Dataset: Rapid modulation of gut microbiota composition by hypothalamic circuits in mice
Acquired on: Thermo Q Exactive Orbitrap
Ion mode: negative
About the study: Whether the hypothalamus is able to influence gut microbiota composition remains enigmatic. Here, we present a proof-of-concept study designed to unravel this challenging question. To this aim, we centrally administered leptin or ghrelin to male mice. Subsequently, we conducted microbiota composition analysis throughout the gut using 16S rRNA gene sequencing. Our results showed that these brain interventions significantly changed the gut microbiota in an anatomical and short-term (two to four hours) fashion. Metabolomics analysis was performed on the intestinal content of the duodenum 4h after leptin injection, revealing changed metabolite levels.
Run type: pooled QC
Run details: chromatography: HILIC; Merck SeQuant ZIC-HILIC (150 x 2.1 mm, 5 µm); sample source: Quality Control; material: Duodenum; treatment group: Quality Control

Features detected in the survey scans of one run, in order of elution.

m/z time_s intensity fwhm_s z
215.140 671 1.2e5 19 -
75.013 671 1.1e5 19 -
260.125 671 1.1e5 16 -
233.936 671 8.5e4 19 -
249.942 671 7.7e4 25 -
327.233 671 7.1e4 125 -
233.930 671 6.8e4 29 -
372.189 671 5.5e4 22 -
153.032 671 4.6e4 35 -
115.041 671 4.1e4 35 -
134.001 671 3.9e4 32 -
162.983 671 2.6e4 22 -
256.050 675 2.2e5 13 -
144.068 675 1.1e5 51 -
139.005 675 5.3e4 35 -
141.021 675 3.1e4 22 -
283.113 678 4.8e5 13 -
273.020 678 2.5e5 38 -
214.024 678 1.5e5 13 -
325.239 678 6.3e4 29 -
235.927 678 5.7e4 32 -
403.307 678 5.2e4 77 -
221.067 678 5.2e4 13 -
140.011 678 4.8e4 13 -
73.971 678 2.9e4 19 -
399.275 681 1.8e5 231 1
90.997 681 1.4e5 45 -
267.072 681 9.2e4 16 -
178.974 684 4.2e5 10 -
221.061 684 3.3e5 10 -
156.992 684 2.8e5 13 -
288.120 684 2.1e5 10 -
361.173 684 1.5e5 22 -
182.997 684 1.4e5 35 -
149.048 684 1.2e5 22 -
136.864 684 8.2e4 22 -
254.015 684 7.6e4 22 -
401.291 684 6.4e4 29 -
137.026 684 5.0e4 131 -
227.141 684 4.6e4 54 -
205.036 684 3.5e4 35 -
271.227 684 2.8e4 22 -
450.286 684 2.5e4 25 -
132.869 687 3.4e5 16 -
86.000 687 3.2e5 41 -
146.029 687 2.2e5 42 -
235.954 687 2.1e5 10 -
134.866 687 1.9e5 13 -
90.993 687 1.4e5 48 -
63.962 687 1.3e5 10 -
66.010 687 1.2e5 41 -
103.041 687 8.3e4 199 -
96.010 687 7.9e4 35 -
135.972 687 7.8e4 32 -
126.906 687 5.2e4 13 -
255.010 687 5.1e4 35 -
192.930 687 4.9e4 35 -
296.981 687 4.8e4 16 -
337.078 690 5.9e5 13 -
317.010 690 1.0e5 10 -
144.047 690 5.4e4 125 -
220.962 690 3.8e4 29 -
90.981 694 3.9e5 58 -
193.036 694 3.8e5 16 -
168.029 694 2.0e5 13 -
171.079 694 9.2e4 48 -
308.099 694 4.6e4 13 -
160.045 694 4.3e4 13 -
267.098 697 3.4e5 10 -
236.016 697 2.6e5 19 -
387.115 700 5.6e5 16 -
112.981 700 3.9e5 16 -
414.043 700 2.0e5 16 -
304.003 700 9.9e4 23 -
439.978 700 7.7e4 19 -
181.038 700 6.5e4 77 -
185.057 700 4.5e4 129 -
182.978 703 4.1e5 13 -
792.862 703 3.9e5 10 -
386.940 703 3.1e5 10 -
102.958 703 3.0e5 19 -
238.932 703 1.4e5 10 -
330.964 703 1.1e5 16 -
84.991 703 1.0e5 23 -
482.030 703 1.0e5 16 -
262.976 703 9.8e4 13 -
208.083 703 5.4e4 42 -
199.073 703 4.3e4 32 -
157.013 707 3.0e5 23 -
158.058 707 2.4e5 94 -
112.994 707 1.6e5 13 -
306.919 707 8.0e4 19 -
349.024 710 6.3e5 10 -
333.938 710 4.8e4 19 -
323.029 713 4.1e5 16 -
127.053 713 1.0e5 13 -
261.022 713 3.7e4 13 -
141.032 713 3.5e4 84 -
74.025 716 3.4e5 23 -
189.089 719 4.8e5 13 -
